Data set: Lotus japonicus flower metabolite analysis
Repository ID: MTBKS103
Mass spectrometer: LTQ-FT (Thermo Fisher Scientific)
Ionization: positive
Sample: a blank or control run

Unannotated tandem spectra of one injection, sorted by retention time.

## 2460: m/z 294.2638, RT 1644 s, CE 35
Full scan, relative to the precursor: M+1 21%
(249.0185 100%)
(250.0114 14%)

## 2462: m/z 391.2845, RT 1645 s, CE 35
(148.9594 100%)
(167.0197 23%)
(278.9089 28%)
(350.8826 4%)
(372.1181 5%)
(373.2289 14%)

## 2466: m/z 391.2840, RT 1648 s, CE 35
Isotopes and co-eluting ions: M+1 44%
(148.9823 100%)
(149.9733 4%)
(166.9062 20%)
(278.9482 31%)
(372.1412 7%)
(373.1861 12%)

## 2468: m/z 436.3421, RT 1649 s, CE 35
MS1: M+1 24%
(390.9453 100%)
(391.9589 7%)

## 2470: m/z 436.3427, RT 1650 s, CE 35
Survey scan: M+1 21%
(390.9359 100%)
(391.9562 10%)

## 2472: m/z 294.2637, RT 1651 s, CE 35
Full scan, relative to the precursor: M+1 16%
(249.0668 100%)
(250.0549 15%)

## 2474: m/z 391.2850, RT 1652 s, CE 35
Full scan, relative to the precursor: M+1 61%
(149.0033 100%)
(150.0006 6%)
(166.9114 24%)
(260.2043 7%)
(260.8287 5%)
(278.9452 25%)
(372.1657 24%)
(373.1686 39%)
(374.3004 6%)

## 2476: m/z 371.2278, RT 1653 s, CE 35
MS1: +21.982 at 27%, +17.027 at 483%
(133.0782 25%)
(177.0990 18%)
(221.1502 7%)
(265.1551 4%)
(283.1551 8%)
(327.1506 100%)

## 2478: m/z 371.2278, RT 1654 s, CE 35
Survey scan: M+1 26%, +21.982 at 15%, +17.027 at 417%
(133.0307 44%)
(177.0363 31%)
(221.0825 12%)
(265.0918 7%)
(283.0938 14%)
(327.1289 100%)
(353.0676 5%)

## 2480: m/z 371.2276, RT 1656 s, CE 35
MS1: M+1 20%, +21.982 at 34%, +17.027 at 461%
(133.0080 43%)
(177.1061 32%)
(221.1582 12%)
(265.1616 9%)
(283.0758 16%)
(327.1407 100%)
(352.9415 8%)

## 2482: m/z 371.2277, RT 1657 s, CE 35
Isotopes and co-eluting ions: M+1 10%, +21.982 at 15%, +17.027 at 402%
(133.0401 58%)
(177.0158 45%)
(221.0684 15%)
(265.0498 13%)
(283.1392 19%)
(327.1934 100%)
(353.0828 9%)

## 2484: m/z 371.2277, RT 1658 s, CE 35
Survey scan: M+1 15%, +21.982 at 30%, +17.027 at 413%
(133.0594 75%)
(134.1239 4%)
(177.0381 54%)
(178.1860 4%)
(221.0373 15%)
(239.1628 5%)
(265.0280 16%)
(283.1288 25%)
(309.1336 5%)
(327.2006 100%)
(353.0490 10%)

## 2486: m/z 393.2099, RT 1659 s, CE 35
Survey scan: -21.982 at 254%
(149.0368 100%)
(150.1201 22%)
(166.9576 18%)
(168.0026 5%)
(259.7390 4%)
(278.8586 31%)
(279.9360 23%)
(349.2247 12%)
(350.3471 6%)
(351.0233 17%)
(351.9491 9%)
(353.1480 5%)
(374.2560 44%)
(375.1863 22%)

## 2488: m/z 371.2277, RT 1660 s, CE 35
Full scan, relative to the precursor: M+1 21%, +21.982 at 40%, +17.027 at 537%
(132.9880 64%)
(176.9696 54%)
(178.0987 4%)
(220.9942 16%)
(239.2153 4%)
(265.0326 15%)
(283.1108 24%)
(308.9785 4%)
(327.1292 100%)
(353.0855 7%)

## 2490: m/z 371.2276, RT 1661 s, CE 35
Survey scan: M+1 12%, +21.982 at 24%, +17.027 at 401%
(133.0304 75%)
(134.0639 5%)
(176.9914 52%)
(178.1346 8%)
(221.0093 14%)
(265.1150 10%)
(283.2267 26%)
(284.1335 4%)
(327.2476 100%)
(353.2710 11%)

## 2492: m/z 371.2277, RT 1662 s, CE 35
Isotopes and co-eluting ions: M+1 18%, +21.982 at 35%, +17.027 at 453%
(133.0568 61%)
(177.1004 47%)
(221.0778 15%)
(239.1572 6%)
(264.9868 12%)
(283.1552 22%)
(327.1606 100%)
(353.0898 8%)

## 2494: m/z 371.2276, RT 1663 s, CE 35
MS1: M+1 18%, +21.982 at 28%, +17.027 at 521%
(133.0846 61%)
(134.1417 5%)
(177.0425 38%)
(221.1023 18%)
(239.2572 5%)
(265.0029 11%)
(283.1149 18%)
(308.8782 6%)
(327.1462 100%)
(353.2540 6%)

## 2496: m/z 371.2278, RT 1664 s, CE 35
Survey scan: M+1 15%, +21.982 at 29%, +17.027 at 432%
(133.0028 52%)
(177.0114 43%)
(221.0552 15%)
(239.1140 5%)
(265.0148 11%)
(283.0958 17%)
(327.2344 100%)
(352.9671 7%)

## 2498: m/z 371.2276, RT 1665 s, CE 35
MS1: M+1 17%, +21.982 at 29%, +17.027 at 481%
(133.1280 46%)
(177.0662 41%)
(220.9800 14%)
(265.0992 11%)
(283.1903 20%)
(309.0475 5%)
(327.1730 100%)
(353.0597 6%)

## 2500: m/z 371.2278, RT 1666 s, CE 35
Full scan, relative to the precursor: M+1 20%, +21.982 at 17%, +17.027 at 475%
(133.1564 36%)
(177.1019 34%)
(178.1588 4%)
(220.9903 15%)
(265.0604 9%)
(283.1279 16%)
(327.1832 100%)
(353.1170 9%)

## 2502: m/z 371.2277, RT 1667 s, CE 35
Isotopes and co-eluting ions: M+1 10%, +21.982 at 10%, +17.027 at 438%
(133.0368 36%)
(176.9722 27%)
(221.0546 12%)
(265.0269 8%)
(283.1424 17%)
(327.1448 100%)
(353.0672 7%)

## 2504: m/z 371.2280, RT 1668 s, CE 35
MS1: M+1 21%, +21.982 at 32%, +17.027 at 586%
(133.0020 32%)
(177.0380 25%)
(221.1295 9%)
(265.1531 6%)
(283.0868 11%)
(327.1387 100%)
(353.0154 5%)

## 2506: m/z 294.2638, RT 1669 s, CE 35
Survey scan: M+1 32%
(249.0434 100%)
(250.0514 14%)

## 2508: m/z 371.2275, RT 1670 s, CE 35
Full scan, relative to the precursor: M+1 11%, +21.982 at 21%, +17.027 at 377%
(132.9768 32%)
(177.0732 26%)
(221.1393 7%)
(265.1421 5%)
(283.1892 9%)
(309.0689 4%)
(327.1157 100%)
(353.0044 4%)

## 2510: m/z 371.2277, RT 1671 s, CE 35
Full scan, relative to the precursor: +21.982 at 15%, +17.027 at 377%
(133.0119 30%)
(176.9814 20%)
(221.0180 9%)
(265.0729 6%)
(283.1303 9%)
(309.1035 5%)
(327.1169 100%)

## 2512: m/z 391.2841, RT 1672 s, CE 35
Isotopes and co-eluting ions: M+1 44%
(148.9776 100%)
(150.0445 6%)
(166.9819 23%)
(278.9478 28%)
(372.2165 50%)
(373.1996 58%)
(374.1906 9%)

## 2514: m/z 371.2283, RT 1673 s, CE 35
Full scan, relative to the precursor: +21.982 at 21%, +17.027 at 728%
(133.0125 25%)
(177.0273 17%)
(221.1742 7%)
(265.2137 4%)
(283.1075 10%)
(327.1313 100%)
(353.0460 4%)

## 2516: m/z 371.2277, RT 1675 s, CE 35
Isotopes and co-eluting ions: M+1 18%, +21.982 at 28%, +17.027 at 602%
(133.0465 22%)
(177.0400 16%)
(221.1044 8%)
(265.1349 5%)
(283.1489 8%)
(327.1649 100%)
(352.9927 4%)

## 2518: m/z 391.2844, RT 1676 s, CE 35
(149.0700 100%)
(150.0919 5%)
(167.0000 25%)
(260.7363 9%)
(278.8757 34%)
(349.9878 5%)
(350.9225 5%)
(372.1940 27%)
(373.1525 55%)
(374.2888 6%)

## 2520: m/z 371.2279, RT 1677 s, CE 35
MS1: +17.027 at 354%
(133.0129 20%)
(176.9593 16%)
(221.1548 6%)
(265.0434 5%)
(283.1581 7%)
(327.1897 100%)

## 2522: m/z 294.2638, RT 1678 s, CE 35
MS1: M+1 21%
(249.0053 100%)
(250.0587 13%)

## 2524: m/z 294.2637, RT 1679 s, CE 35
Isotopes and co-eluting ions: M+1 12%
(249.0521 100%)
(250.0656 12%)

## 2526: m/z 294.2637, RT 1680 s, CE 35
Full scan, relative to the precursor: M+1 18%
(248.9827 100%)
(250.0406 12%)

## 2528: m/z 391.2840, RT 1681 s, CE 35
(149.0017 100%)
(149.9776 9%)
(166.9584 22%)
(278.9495 32%)
(279.9264 5%)
(372.3464 27%)
(373.2086 32%)
(374.3087 5%)

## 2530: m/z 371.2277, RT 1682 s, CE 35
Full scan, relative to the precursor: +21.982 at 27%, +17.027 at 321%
(133.1327 19%)
(176.9593 14%)
(283.1964 7%)
(327.1741 100%)
(353.1401 5%)

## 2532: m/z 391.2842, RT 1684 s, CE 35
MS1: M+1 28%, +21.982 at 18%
(148.9944 100%)
(150.1190 6%)
(166.9692 24%)
(278.9263 32%)
(372.1570 18%)
(373.1662 33%)
(374.1561 5%)

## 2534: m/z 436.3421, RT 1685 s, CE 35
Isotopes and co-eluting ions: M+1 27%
(390.9768 100%)
(392.0012 9%)

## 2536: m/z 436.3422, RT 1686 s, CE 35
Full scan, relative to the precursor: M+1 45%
(390.9218 100%)
(392.0208 9%)

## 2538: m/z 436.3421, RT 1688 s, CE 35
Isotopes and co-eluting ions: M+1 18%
(390.9599 100%)
(391.9878 8%)

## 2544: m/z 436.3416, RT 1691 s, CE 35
(390.9029 100%)
(392.0454 10%)

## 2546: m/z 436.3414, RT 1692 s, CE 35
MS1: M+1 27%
(390.9221 100%)
(391.9828 9%)

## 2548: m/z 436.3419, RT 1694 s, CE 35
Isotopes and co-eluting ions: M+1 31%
(390.9563 100%)
(391.9826 8%)

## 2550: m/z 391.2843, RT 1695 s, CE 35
(149.0338 100%)
(150.0879 4%)
(166.9880 27%)
(278.9331 32%)
(372.1458 15%)
(373.1122 28%)

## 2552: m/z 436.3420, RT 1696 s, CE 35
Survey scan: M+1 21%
(390.9514 100%)
(391.9354 9%)

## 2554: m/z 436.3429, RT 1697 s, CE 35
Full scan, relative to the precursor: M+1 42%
(390.9514 100%)
(392.1088 7%)

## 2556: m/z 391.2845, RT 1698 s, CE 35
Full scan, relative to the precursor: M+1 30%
(149.0130 100%)
(149.9821 4%)
(166.9171 24%)
(278.9511 26%)
(350.9346 4%)
(372.2241 14%)
(373.1851 23%)

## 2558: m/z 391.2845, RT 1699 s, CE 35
(149.0089 100%)
(150.0276 5%)
(166.9050 24%)
(260.0451 4%)
(278.9874 30%)
(372.1699 12%)
(373.1984 27%)
(374.2423 5%)

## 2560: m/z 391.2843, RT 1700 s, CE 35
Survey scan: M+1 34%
(148.9505 100%)
(150.0182 5%)
(167.0167 22%)
(278.9301 31%)
(372.1583 14%)
(373.1671 21%)

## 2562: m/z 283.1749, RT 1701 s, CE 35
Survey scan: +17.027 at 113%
(133.0039 10%)
(177.0365 5%)
(239.1037 100%)

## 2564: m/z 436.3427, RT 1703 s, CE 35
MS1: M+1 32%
(390.9051 100%)
(392.1071 8%)

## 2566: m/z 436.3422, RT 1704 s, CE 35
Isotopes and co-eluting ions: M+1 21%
(390.3980 11%)
(391.0006 100%)
(392.0601 11%)

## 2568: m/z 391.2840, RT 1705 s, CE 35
(149.0817 100%)
(150.1276 7%)
(166.9307 23%)
(278.9533 29%)
(372.1242 8%)
(373.2443 22%)

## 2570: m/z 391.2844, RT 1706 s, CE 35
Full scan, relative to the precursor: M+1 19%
(149.0178 100%)
(150.1573 7%)
(166.9917 26%)
(260.0567 5%)
(260.7448 9%)
(278.9101 36%)
(372.1479 13%)
(373.1167 22%)

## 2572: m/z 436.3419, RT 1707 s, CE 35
(390.9571 100%)
(391.9901 8%)

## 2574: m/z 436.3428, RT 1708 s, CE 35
(390.9328 100%)
(391.9978 8%)

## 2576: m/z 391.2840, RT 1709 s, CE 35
(149.1118 100%)
(150.0803 5%)
(166.9883 24%)
(278.8959 33%)
(372.2269 9%)
(373.1227 20%)

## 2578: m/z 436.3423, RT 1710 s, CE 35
(390.8984 100%)
(392.0034 10%)

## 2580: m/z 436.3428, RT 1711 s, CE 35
(390.9511 100%)
(392.0190 7%)

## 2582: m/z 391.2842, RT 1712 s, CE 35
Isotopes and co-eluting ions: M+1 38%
(148.9923 100%)
(149.9913 5%)
(166.9604 22%)
(260.7466 8%)
(278.9373 33%)
(372.1038 10%)
(373.1134 21%)
(373.9988 4%)

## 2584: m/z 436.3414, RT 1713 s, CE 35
(390.9386 100%)
(392.1244 9%)

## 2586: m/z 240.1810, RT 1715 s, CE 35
(89.0344 14%)
(133.0574 33%)
(177.0786 7%)
(195.0706 100%)
(196.0682 5%)

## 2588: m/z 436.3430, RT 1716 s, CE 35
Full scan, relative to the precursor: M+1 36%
(390.9029 100%)
(392.0772 8%)

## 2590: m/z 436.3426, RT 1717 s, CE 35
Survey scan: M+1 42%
(390.9329 100%)
(392.0512 11%)
(417.0270 4%)

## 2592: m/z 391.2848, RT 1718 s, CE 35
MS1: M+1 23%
(148.9420 100%)
(150.0573 6%)
(166.9334 22%)
(259.8784 5%)
(278.9485 31%)
(372.1638 9%)
(373.1632 16%)

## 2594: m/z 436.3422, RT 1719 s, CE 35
(390.9307 100%)
(391.9446 7%)
(417.1324 6%)

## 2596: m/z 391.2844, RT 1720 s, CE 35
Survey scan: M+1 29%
(148.9416 100%)
(167.0451 18%)
(278.9940 29%)
(372.1649 8%)
(373.1746 15%)

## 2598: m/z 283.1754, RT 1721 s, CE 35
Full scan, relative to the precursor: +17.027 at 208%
(133.0069 7%)
(176.9796 6%)
(239.0983 100%)

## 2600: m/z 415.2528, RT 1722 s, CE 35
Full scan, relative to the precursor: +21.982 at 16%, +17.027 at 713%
(132.9394 24%)
(176.9909 21%)
(221.0664 10%)
(265.1624 8%)
(283.2563 7%)
(309.0682 8%)
(327.1144 13%)
(371.1659 100%)
(397.0909 6%)

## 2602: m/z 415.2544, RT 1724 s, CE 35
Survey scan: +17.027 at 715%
(133.1258 30%)
(177.1271 30%)
(221.0222 12%)
(265.0211 7%)
(283.2150 4%)
(309.1019 5%)
(327.2296 15%)
(351.0550 4%)
(353.0631 5%)
(371.1238 100%)
(397.0465 5%)

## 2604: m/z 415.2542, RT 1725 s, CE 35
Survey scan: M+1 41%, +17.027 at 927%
(133.0539 24%)
(177.1550 26%)
(221.0731 10%)
(264.9358 6%)
(283.2134 5%)
(301.0376 4%)
(309.2021 7%)
(327.2286 12%)
(353.1460 4%)
(371.1029 100%)
(396.8673 4%)

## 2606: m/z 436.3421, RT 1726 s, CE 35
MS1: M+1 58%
(390.9534 100%)
(391.9436 7%)
(417.1569 12%)
(418.3152 5%)

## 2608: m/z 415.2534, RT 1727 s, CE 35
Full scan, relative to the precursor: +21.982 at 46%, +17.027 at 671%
(133.0365 24%)
(177.0496 18%)
(221.0581 9%)
(264.9982 8%)
(309.1186 5%)
(327.1858 13%)
(371.1233 100%)

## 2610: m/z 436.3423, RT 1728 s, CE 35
(390.9538 100%)
(392.0958 8%)
(417.0452 6%)

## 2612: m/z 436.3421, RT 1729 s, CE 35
(390.9157 100%)
(392.0283 11%)
(417.1497 6%)

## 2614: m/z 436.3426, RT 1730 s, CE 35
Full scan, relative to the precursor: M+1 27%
(390.9476 100%)
(392.0536 7%)
(417.0898 5%)

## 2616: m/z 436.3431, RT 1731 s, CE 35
(390.9023 100%)
(392.0452 8%)

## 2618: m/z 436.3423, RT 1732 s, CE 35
(390.8997 100%)
(392.0330 9%)

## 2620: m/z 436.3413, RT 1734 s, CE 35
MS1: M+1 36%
(390.9846 100%)
(392.1077 8%)

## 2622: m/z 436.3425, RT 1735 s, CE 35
(390.9827 100%)
(392.0307 9%)

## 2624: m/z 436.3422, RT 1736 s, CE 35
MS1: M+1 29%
(390.9533 100%)
(392.0413 8%)

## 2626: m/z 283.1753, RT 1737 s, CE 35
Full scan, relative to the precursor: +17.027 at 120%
(89.0060 5%)
(133.0526 9%)
(177.0566 6%)
(239.1257 100%)

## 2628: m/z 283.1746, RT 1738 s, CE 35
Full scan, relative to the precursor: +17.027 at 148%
(89.0405 4%)
(133.0286 9%)
(176.9844 7%)
(239.1206 100%)

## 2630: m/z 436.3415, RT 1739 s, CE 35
(390.9522 100%)
(392.0477 9%)

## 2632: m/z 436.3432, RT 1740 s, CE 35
(390.9164 100%)
(392.0044 10%)

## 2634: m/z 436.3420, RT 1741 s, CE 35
(390.9694 100%)
(391.9671 10%)

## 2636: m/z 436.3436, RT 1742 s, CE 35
(390.9178 100%)
(391.9029 8%)

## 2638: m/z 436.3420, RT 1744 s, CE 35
(390.9525 100%)
(391.9273 8%)

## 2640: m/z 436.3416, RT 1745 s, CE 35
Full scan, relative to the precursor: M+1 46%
(390.9131 100%)
(391.9840 10%)

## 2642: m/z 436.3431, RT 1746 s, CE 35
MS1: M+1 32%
(390.8955 100%)
(391.9566 9%)

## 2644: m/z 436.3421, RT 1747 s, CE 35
(390.9956 100%)
(392.0776 10%)
(417.0809 5%)

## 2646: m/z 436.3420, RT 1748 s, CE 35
(390.9729 100%)
(391.9906 8%)
(417.1301 7%)
